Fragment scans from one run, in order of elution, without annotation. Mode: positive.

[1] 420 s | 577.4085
119.0823 10
121.0999 8
135.1230 8
149.1314 8
168.1002 10
199.1151 8
203.0678 9
221.1136 9
233.0712 8
261.1172 8
265.1587 8
267.1487 12
285.1729 11
293.1786 8
309.2743 8
337.0957 9
357.2086 8
365.1335 19
366.1422 11
397.3446 79
398.3490 43
415.3478 13
419.3264 8
495.3755 9
569.3422 8
575.3524 19
575.4095 100
577.4129 31

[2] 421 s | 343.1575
104.8759 4
104.9247 4
105.0328 50
106.0370 10
109.0996 4
132.0873 4
151.1510 5
163.0740 100
164.0768 15
165.0799 5
185.0239 5
201.1466 7
221.1284 4
223.1642 5
260.1409 5
269.2460 5
276.9504 5
283.1654 9
293.2978 4
301.1455 7
307.2722 4
308.2368 5
309.2114 5
324.1907 4
326.2344 4
327.0807 4
327.2520 12
341.2036 6

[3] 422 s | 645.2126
89.0605 16
133.0853 29
137.0643 11
139.0335 11
144.0761 17
146.0928 17
149.0590 17
166.0905 12
215.1267 11
221.1314 25
238.1620 11
311.2916 100
312.2971 26
325.1795 12
331.1825 12
365.1335 29
470.2893 10
471.2907 11
473.2647 12
481.2589 12
509.1262 12
627.4575 12
639.6935 11
641.4285 12
642.4259 14
642.6880 11
643.4182 20
645.2058 58

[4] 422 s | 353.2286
107.0719 20
115.0556 20
145.0972 16
151.0950 100
152.1004 31
159.0689 16
166.0967 16
171.1687 20
184.0138 18
194.1334 21
271.0825 16
277.1754 19
280.1524 16
297.2540 17
301.7509 19
313.0549 17
313.2922 35
319.1914 19
329.7053 21
331.3089 31
332.3097 20
333.1873 17
334.2987 17
337.2022 16
341.1823 23
351.1846 19
351.2141 25
351.2534 17

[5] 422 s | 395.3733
91.0514 11
105.0686 26
117.0676 17
119.0826 12
127.1455 12
131.0835 16
133.0876 33
145.0999 17
147.1157 22
151.0963 15
151.1436 11
157.1000 11
159.1154 31
161.1311 14
177.0919 14
177.1088 21
183.2047 12
187.1445 16
195.1217 93
199.1461 14
213.1625 14
255.2076 14
271.2598 18
275.2736 20
329.3127 13
377.3231 100
378.3296 23
393.3508 15

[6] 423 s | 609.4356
105.0312 10
133.0866 24
159.1156 11
163.0733 55
164.0795 8
215.1822 9
221.1127 12
243.1467 10
267.1542 8
311.2534 6
311.2947 21
312.2964 10
333.1895 7
369.1318 11
395.3649 48
396.3683 16
411.3592 10
412.3703 9
427.9978 6
531.3843 9
532.3824 6
600.9210 11
601.4312 16
603.3934 11
603.9139 7
607.2579 7
607.3734 7
609.4366 100

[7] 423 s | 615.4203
124.0822 43
133.0844 38
177.0898 26
177.1107 38
178.1125 12
188.1007 34
199.1185 16
210.1237 12
221.1377 16
228.1818 14
232.1258 17
251.8105 12
265.1614 13
271.1578 12
276.1598 14
311.2921 56
317.1630 12
334.1970 12
337.1059 13
353.1954 14
387.2639 12
395.3669 24
396.3686 13
603.4008 15
611.9094 19
612.4084 36
612.9150 14
615.4177 100

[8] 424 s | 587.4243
102.0649 5
111.0730 5
127.1464 5
133.0849 13
141.1136 5
177.1112 9
188.1034 5
190.1239 5
199.1237 8
203.1869 5
295.6999 5
298.2318 5
312.2935 6
333.1911 6
461.2917 5
472.2793 5
523.2917 5
551.3883 6
553.2900 5
578.9053 14
579.4105 11
579.9151 9
581.3882 6
581.8845 7
584.1436 5
585.3551 6
585.4729 7
587.4225 100

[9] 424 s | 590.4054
102.0672 14
117.0539 8
133.0851 24
177.1107 25
193.1196 11
199.1293 12
221.1358 16
289.1628 14
311.2923 20
327.7661 8
333.1890 13
337.1012 8
361.2635 9
377.2181 10
411.3563 11
483.2869 8
511.7946 8
570.3249 8
578.9070 25
579.4100 20
580.4119 11
581.8822 21
587.4201 100
587.9251 83
588.3370 9
588.3733 9
588.4255 42
590.4079 87

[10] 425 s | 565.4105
109.0996 4
124.0818 4
129.0907 4
133.0851 10
155.0971 7
156.0990 4
177.1132 5
178.1144 6
185.1619 4
251.1233 9
265.1707 5
285.2756 3
311.2835 4
350.2873 5
377.2509 4
485.8163 4
508.8526 4
514.8665 4
522.3642 4
525.9465 4
545.3469 4
556.8969 24
557.3960 27
557.8983 8
559.3777 5
560.3762 4
563.9031 4
565.4079 100

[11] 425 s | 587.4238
97.1013 10
102.0709 11
111.1148 11
124.0804 21
133.0825 14
136.1233 11
168.1028 11
177.1126 16
199.1267 10
217.1465 11
234.1517 11
311.2932 46
321.1124 10
366.2154 11
370.7378 12
389.4344 11
409.3510 12
417.2568 11
421.7523 11
524.6705 10
541.8731 10
547.0038 11
552.4156 12
569.3488 15
578.9078 22
579.4050 27
584.4664 15
587.4228 100

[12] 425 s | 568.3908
113.0544 6
124.0813 8
133.0834 27
144.0812 5
166.0956 6
177.1078 10
199.1277 6
221.1532 5
267.1515 7
281.1850 10
285.2774 6
311.2798 6
333.1790 11
350.1124 5
372.2898 9
377.2192 7
416.2259 5
481.8062 5
556.8923 30
557.3934 26
559.3680 13
559.8746 15
565.2786 5
565.4060 60
565.9119 70
566.3282 6
566.4125 30
568.3880 100

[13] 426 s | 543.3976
125.1339 3
131.0725 2
133.0846 6
177.1096 4
199.1236 3
203.1783 2
210.1144 3
217.1523 2
221.1364 3
233.0771 3
285.2716 4
333.1890 3
337.1015 3
428.7672 3
436.7682 4
497.3154 2
498.4921 3
526.3662 2
527.3740 3
528.3685 2
534.8850 38
535.3832 23
535.8862 11
536.3848 4
537.3576 15
537.8628 5
538.3832 4
543.3970 100

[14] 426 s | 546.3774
102.0689 7
133.0854 28
221.1405 9
227.1268 9
285.2730 9
320.1808 7
337.0990 17
395.2311 7
419.2106 10
428.0471 8
430.2810 11
439.2474 8
457.2991 9
492.3852 9
526.8723 7
527.3596 9
534.8832 40
535.3840 37
535.8918 10
537.3649 22
537.8553 13
538.3618 9
543.3923 100
543.8985 99
544.3988 48
544.4957 7
546.3748 72

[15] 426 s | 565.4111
102.0689 9
111.0708 9
137.0597 10
149.1290 9
193.1208 10
205.1583 11
232.1299 11
243.1534 11
291.2008 11
298.1664 9
311.2918 12
323.1284 9
334.2587 13
365.1326 16
372.1900 12
374.2833 9
401.1941 9
453.3029 10
499.3358 9
515.8458 9
547.3219 14
556.8952 17
557.9032 17
559.3718 10
559.8751 13
563.3245 9
563.8195 10
565.4091 100

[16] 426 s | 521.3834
102.0675 4
127.1540 4
131.0657 6
133.0850 7
221.1387 5
243.1527 4
244.1682 4
285.2762 4
308.2241 4
329.3047 4
330.2290 4
346.3836 4
406.2457 5
414.7588 5
415.2643 4
424.2589 4
457.3268 6
503.3021 5
512.8698 63
513.3703 31
513.8636 6
515.3478 28
515.8525 6
516.3577 5
518.3353 4
519.3432 7
519.8696 4
521.3810 100

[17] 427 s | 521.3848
103.0798 2
133.0845 6
175.0974 3
177.1102 3
199.1265 2
230.1472 3
234.1153 2
276.1538 3
285.2755 2
313.2697 2
327.7582 3
329.3024 3
372.2893 3
377.2147 4
414.7654 3
417.7495 3
462.3386 2
512.8703 40
513.3709 23
513.8749 7
514.3685 3
514.8861 2
515.3490 7
515.8494 9
516.3507 3
516.8556 3
519.3119 3
521.3830 100

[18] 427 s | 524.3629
133.0857 21
134.0893 7
155.0996 7
165.1213 12
227.1260 7
241.2569 7
265.1679 7
328.2682 6
333.1938 11
337.2733 7
377.2122 8
379.2192 7
414.7498 9
415.2694 9
417.2448 8
507.3623 7
512.8704 72
513.3725 37
513.8771 26
515.3494 52
515.8567 18
516.3497 21
516.8446 10
521.2131 18
521.3855 100
521.8866 83
522.3864 28
524.3615 87

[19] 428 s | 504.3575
133.0826 17
199.1256 10
221.1387 11
234.0818 6
242.1997 6
243.1474 8
285.2775 11
287.2787 6
298.1617 6
298.7471 6
315.2293 6
329.2955 5
330.7388 6
363.2160 6
377.2130 6
395.2247 6
406.2436 11
450.3703 7
461.3815 8
479.3029 9
493.3354 67
493.8384 31
494.3274 8
501.3174 11
501.3495 18
501.8463 100
502.3470 99
502.8540 31

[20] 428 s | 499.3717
105.0301 5
124.0804 4
133.0843 10
177.0893 5
221.1398 6
243.1494 5
271.2265 4
305.1591 4
306.2436 5
329.3049 4
333.1838 9
371.7860 5
377.2094 7
384.2331 5
393.2418 7
395.2315 5
395.7374 4
419.2274 6
481.3303 5
482.3530 6
490.8578 54
491.3582 45
491.8581 14
492.3576 5
493.3352 25
493.8376 7
497.3538 5
499.3698 100

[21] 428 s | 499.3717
89.0605 4
113.1324 4
133.0836 12
177.0876 6
177.1110 8
221.1353 6
254.1404 4
265.1664 4
285.2776 6
317.7002 5
372.2938 4
377.2100 4
384.2356 4
392.7476 9
393.2431 4
395.2268 10
395.7271 6
439.1994 4
482.3422 8
482.8420 4
490.8582 92
491.3581 57
491.8618 21
492.3669 7
493.3324 39
493.8354 23
494.3354 5
499.3709 100

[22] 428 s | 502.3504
133.0836 18
161.1217 8
177.1115 13
210.1146 8
219.1757 7
232.1379 10
243.1526 8
254.1538 7
285.2827 8
352.2462 8
377.2073 6
384.2337 7
384.7357 7
392.7558 7
393.2491 12
455.3373 7
490.8543 95
491.3620 64
491.8605 26
492.3581 7
493.3333 100
493.8386 47
494.3414 10
494.8390 8
499.3705 88
499.8697 74
500.3736 22
502.3508 76

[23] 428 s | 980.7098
184.1192 8
195.1098 8
203.1331 8
231.1255 10
239.1154 9
254.1475 8
311.2983 12
313.2979 8
316.2184 8
337.0527 8
345.1713 8
355.2838 8
369.2312 8
386.3853 14
406.2637 8
409.2184 8
427.2127 10
494.3197 8
523.3442 8
580.3058 9
643.3397 8
653.4086 8
817.0253 8
963.6682 11
965.6539 8
977.6131 9
978.5935 10
980.7052 100

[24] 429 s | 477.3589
108.0845 3
113.0577 3
121.0103 3
133.0847 9
177.1082 4
210.1155 5
295.6863 3
308.2241 5
325.2263 3
349.7927 3
362.2264 4
370.7354 9
373.2103 11
381.7749 3
439.3514 4
449.8069 3
460.3311 6
468.8439 100
469.3439 33
469.8428 17
470.3458 5
471.3222 24
471.6919 3
471.8258 29
472.3250 8
475.3451 4
477.3568 53

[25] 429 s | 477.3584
124.0807 5
133.0863 12
177.1124 7
197.2232 5
221.1373 5
232.1268 6
243.1455 5
274.1794 4
276.1536 5
285.2768 5
327.7675 5
329.3005 6
352.2560 6
362.2182 14
370.7318 11
371.2370 7
373.2135 7
441.3247 5
460.3326 7
460.8304 5
468.8449 100
469.3448 67
469.8463 13
470.3458 8
471.3208 37
471.8234 21
472.8201 6
477.3586 75

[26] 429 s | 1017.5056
105.0311 4
111.0428 4
129.0549 5
177.0901 9
178.0887 4
201.1104 9
255.1543 3
273.1710 5
345.1308 3
377.1975 3
441.2133 3
477.2357 3
495.2601 3
545.2359 4
599.2759 3
641.3119 6
642.3104 3
643.3257 3
695.3586 4
745.3370 4
746.3403 2
799.3875 4
895.4601 3
896.4693 2
1013.5474 5
1014.5385 3
1015.5623 4
1017.5035 100

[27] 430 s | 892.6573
177.1103 3
183.1195 1
219.1196 2
221.1403 2
239.1706 1
239.1921 1
247.1472 1
294.1871 1
309.1764 1
311.2934 2
312.3063 1
366.1392 1
368.9750 1
409.2180 1
441.2557 1
529.3394 1
549.3806 1
627.3582 1
718.8461 1
746.6199 1
875.6233 7
876.6304 4
877.6169 1
889.4680 1
889.5363 1
890.5314 2
891.0578 1
892.6551 100

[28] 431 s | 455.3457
127.1486 4
133.0849 13
177.1103 6
188.1035 6
232.1303 7
243.1477 5
254.1436 7
269.2224 4
285.2794 6
295.6926 4
298.1666 4
325.2904 7
326.2868 6
327.7540 4
329.3050 5
340.2054 15
348.7182 8
349.2233 6
351.2011 25
409.3445 5
438.3193 20
446.8310 100
447.3307 56
447.8305 8
449.3083 77
449.8094 20
450.3062 6
455.3439 48

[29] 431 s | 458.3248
133.0844 19
177.1069 12
188.0992 16
210.1144 17
221.1355 20
232.1241 10
245.2240 12
254.1396 15
276.1554 12
325.2918 17
329.3022 11
340.2083 12
351.2014 27
351.6971 14
352.7398 10
415.2579 10
421.2374 10
438.3215 14
439.3510 12
446.8345 20
447.3306 44
447.8335 22
449.3075 100
449.8091 89
450.3085 17
455.3447 28
455.8483 21
458.3252 83

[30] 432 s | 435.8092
125.1301 10
133.0845 23
197.2212 16
199.1301 12
221.1381 14
227.1079 10
318.1992 13
318.7002 10
327.2078 12
329.1844 48
329.6884 16
338.2435 10
340.2062 17
407.7114 10
416.3096 22
417.3381 13
424.8163 55
425.3149 40
425.8213 31
426.3274 11
427.2945 100
427.7959 75
428.2988 29
428.8027 15
432.2861 12
433.3286 24
433.8339 15
435.8078 84

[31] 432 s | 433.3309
102.0649 9
108.0886 10
123.1167 9
133.0858 23
135.1138 10
138.0741 9
188.1063 9
210.1134 9
245.0669 11
272.1606 9
318.1937 28
327.2145 27
327.7084 9
329.1845 21
329.6858 15
330.2362 11
413.3605 12
416.3015 16
417.3451 12
424.8157 65
425.3168 43
425.8207 21
427.2944 100
427.8000 47
428.2973 17
430.3654 9
431.3094 17
433.3260 11

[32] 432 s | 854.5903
107.0822 5
117.0948 3
123.0770 3
133.0846 3
193.1237 3
249.1517 3
283.0885 3
320.1761 3
323.1428 3
323.6863 3
325.2083 3
370.1982 3
451.2735 3
451.3664 3
472.3051 3
507.3090 3
553.8839 3
656.3594 3
689.3211 3
799.5719 3
820.8483 3
833.6101 3
834.6161 3
850.6332 11
851.5039 3
851.6370 9
851.9884 3
854.5870 100

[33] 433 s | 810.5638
129.0659 4
160.1012 4
184.0726 6
213.1062 4
242.1253 4
282.1494 4
291.1839 4
320.1797 4
365.1395 5
416.2949 4
435.0933 4
435.2509 4
447.3080 4
476.3189 4
479.2741 4
492.2838 4
555.4104 4
635.1609 4
642.2657 4
646.4849 6
646.9722 5
789.5663 5
806.6090 16
807.4651 6
807.5002 8
807.6231 13
808.5566 6
810.5632 100

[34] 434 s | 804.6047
95.0455 4
117.0862 4
149.0999 5
161.0611 5
177.1145 5
184.0759 9
189.1082 5
235.1019 4
242.0294 5
253.1563 5
261.1112 5
271.1874 5
293.1992 4
317.1666 5
330.3158 5
337.1120 5
339.2938 5
463.3351 10
512.2984 6
521.3152 5
563.7489 5
641.3088 5
718.1857 5
784.4692 6
787.5739 15
788.5718 5
789.5768 6
804.6023 100

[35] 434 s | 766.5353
135.1138 2
137.1086 3
167.0862 3
179.1169 3
202.9319 3
227.1259 3
229.1047 3
254.1443 3
262.2521 4
263.1834 2
265.1660 3
283.2627 7
288.2939 3
289.1283 2
306.1635 3
365.1303 4
435.0187 3
449.3021 4
679.4133 3
761.5725 3
762.5816 13
763.0266 3
763.5029 8
763.5811 4
764.5027 3
764.5677 4
764.9935 6
766.5355 100

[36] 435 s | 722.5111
102.0649 3
121.0977 3
155.0947 3
177.1083 4
221.1357 8
228.1368 3
276.1669 3
283.2616 22
284.2651 7
285.2888 3
331.1438 3
365.1420 4
381.1133 4
415.2347 3
422.2711 3
525.3176 5
613.3352 3
702.5293 3
712.4435 4
712.9660 5
718.5517 11
719.4915 6
719.5603 9
719.9960 5
720.4503 3
720.5514 4
720.9664 18
722.5093 100

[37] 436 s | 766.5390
126.1017 71
135.1138 71
152.0789 71
155.1095 65
175.1137 76
212.1570 65
227.1589 71
271.1677 73
295.1975 88
311.2917 65
322.1965 94
334.1753 73
353.2107 65
366.1660 68
429.2121 65
438.7921 71
455.2863 94
509.3923 65
517.3870 68
570.3913 65
620.2974 73
643.2487 65
645.4036 100
733.4993 65
762.6009 76
763.4427 91
763.4980 71
764.9852 71

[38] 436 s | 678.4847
177.1064 7
213.1121 3
221.1374 8
283.2603 18
284.2637 7
337.1023 38
338.1068 9
365.1336 82
366.1383 24
367.1409 4
375.1994 3
453.3326 3
668.9269 4
674.5284 4
674.9756 4
675.4562 3
675.5375 7
676.9520 5
678.4832 100

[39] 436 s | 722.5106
95.0833 13
120.0890 14
133.0842 14
135.0815 15
177.0884 14
227.1364 15
253.1436 15
283.2625 32
284.2609 19
285.2805 16
311.2974 22
337.1062 17
349.1843 15
381.0968 18
381.2466 14
449.3286 14
478.2779 14
495.0004 15
497.3875 14
701.6266 14
710.9789 14
718.5159 16
718.5643 16
719.4838 27
720.4540 14
720.6164 17
720.9788 36
722.5087 100

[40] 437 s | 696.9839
109.1017 9
127.1159 11
146.0904 9
161.0989 9
175.0926 10
177.1144 10
180.1081 10
221.1433 24
253.1500 9
283.2629 100
284.2657 28
285.2703 10
293.2174 11
307.2611 11
337.1013 18
343.1510 14
351.2219 10
379.2012 12
379.9046 10
387.2353 13
665.9497 9
684.4895 15
688.4688 9
693.3725 12
693.4509 40
694.4525 48
695.4586 29
696.9832 56

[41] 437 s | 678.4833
190.1129 3
283.2615 31
284.2666 9
285.2716 3
299.2008 3
307.2205 3
337.1033 42
338.1071 10
339.1014 3
365.1349 100
366.1378 20
367.1385 4
420.2349 3
674.5267 3
674.9660 16
675.4872 3
675.5334 4
675.9849 4
676.9485 23
678.4803 56

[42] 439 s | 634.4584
133.0848 15
145.0518 6
177.1014 8
210.1171 9
227.1289 6
264.1422 6
265.1674 7
282.2395 6
283.2608 59
284.2642 28
285.2671 6
307.2177 6
333.1801 6
337.1063 10
469.2768 6
505.2845 8
583.3955 6
622.4247 6
624.3992 6
624.9067 6
625.3799 10
630.5031 9
630.9479 11
631.4429 11
631.9489 9
632.4467 12
632.9186 24
634.4552 100

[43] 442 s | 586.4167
109.1038 10
119.0824 9
133.0840 16
145.0997 8
183.0968 12
192.1496 11
273.2440 9
281.1317 9
283.2642 100
284.2651 24
296.1992 10
301.1780 8
317.1734 11
365.1317 20
420.1615 9
426.3295 8
464.1956 9
569.9355 9
577.9008 13
578.3389 11
578.3971 11
580.9188 9
583.3531 15
583.3921 10
583.8776 10
584.4016 15
584.4705 28
586.4149 98

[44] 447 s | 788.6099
115.1114 18
121.0955 7
125.0945 7
143.0640 6
159.0790 6
161.1267 7
173.1521 15
184.0700 7
231.1934 8
247.1848 6
249.2019 7
261.1328 8
311.2839 6
316.1229 6
356.6904 7
368.1431 7
414.2852 6
425.2956 6
429.3356 6
433.2704 6
582.9139 6
591.3395 6
603.4099 6
611.4507 6
771.5714 13
772.5849 8
778.8495 6
788.6064 100

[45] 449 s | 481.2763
95.0474 8
109.0664 7
133.0970 8
135.0445 7
141.1144 18
145.0972 7
171.1037 7
183.0335 7
194.1251 8
199.0226 8
199.0563 10
202.1736 7
223.0832 9
239.2291 8
240.1617 7
257.2247 8
299.0563 7
329.3048 9
362.2238 9
369.1814 9
382.7193 7
416.2299 8
418.3256 8
425.2095 8
444.3568 13
451.6917 9
466.3914 11
481.2735 100

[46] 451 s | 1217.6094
111.0430 3
177.0885 2
273.1637 3
302.1414 2
323.1751 2
378.2001 3
401.2180 3
402.2197 3
458.2394 2
473.7538 2
495.2612 2
539.3816 2
603.3115 2
621.3873 2
641.3118 4
695.3633 3
745.3432 2
799.3902 2
895.4752 2
999.5212 2
1095.5601 2
1145.5603 2
1212.6311 3
1213.6732 4
1214.6619 3
1215.6663 2
1215.6973 2
1217.6069 100

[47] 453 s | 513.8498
135.1115 14
136.1164 11
177.0922 20
189.1246 9
204.1573 10
211.1275 11
213.1021 11
213.2182 8
221.1329 10
241.1426 8
245.1355 12
265.2486 11
297.1513 8
309.2770 100
310.2821 9
362.1407 9
371.2587 13
384.3235 9
481.3506 24
483.0116 9
499.2306 19
502.8540 34
503.3618 17
505.3330 39
505.8355 17
511.3696 60
511.8712 19
513.8487 98

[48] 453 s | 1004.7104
95.0842 10
107.0802 10
108.0803 10
119.0824 9
135.1162 10
143.0854 10
151.1144 10
204.0948 10
227.1229 10
249.1110 9
297.2198 12
309.2774 94
310.2812 31
325.2908 9
349.0345 11
419.2086 9
479.2991 9
481.3134 9
539.3770 10
552.3691 10
595.3884 9
622.5971 11
712.1405 9
900.7643 10
987.6911 16
988.5755 9
1002.6309 13
1004.7078 100

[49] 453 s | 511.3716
109.1017 8
122.1040 10
123.1167 9
133.0830 16
177.0078 8
193.1201 9
194.0338 9
195.0959 8
214.1685 9
215.1793 8
232.0603 9
276.1537 10
299.2627 9
304.2289 9
309.2764 100
310.2780 57
315.1939 10
339.7115 9
349.1868 14
491.3070 12
502.8590 23
503.3560 20
503.8564 10
505.3363 43
505.8372 13
509.3402 11
509.3724 18
511.3722 50

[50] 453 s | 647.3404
135.1162 10
142.9404 14
147.1159 9
166.0854 11
228.1788 10
243.1201 10
243.1456 9
269.2461 10
297.2644 9
327.8669 9
332.1069 10
337.1017 59
338.1048 11
343.3158 10
365.1054 9
365.1379 15
388.7561 9
395.2155 9
403.2318 9
403.7190 10
411.4051 11
492.6987 9
527.3950 19
528.3895 14
568.8113 9
641.2334 10
645.4007 12
647.3386 100

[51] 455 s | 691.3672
96.0521 5
119.0824 7
131.0702 6
142.9363 8
155.1045 5
254.1378 5
265.1030 6
266.1103 9
287.1472 5
292.7635 6
295.1872 6
310.1210 5
313.3012 6
322.7355 5
337.1097 9
402.2899 6
449.3622 5
465.3613 6
571.4177 20
572.4210 16
591.4429 7
612.7541 6
656.5377 6
688.7703 9
689.1175 6
689.4664 6
689.4990 5
691.3663 100

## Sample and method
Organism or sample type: Homo sapiens
MS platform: maXis
Material: skin swab
Data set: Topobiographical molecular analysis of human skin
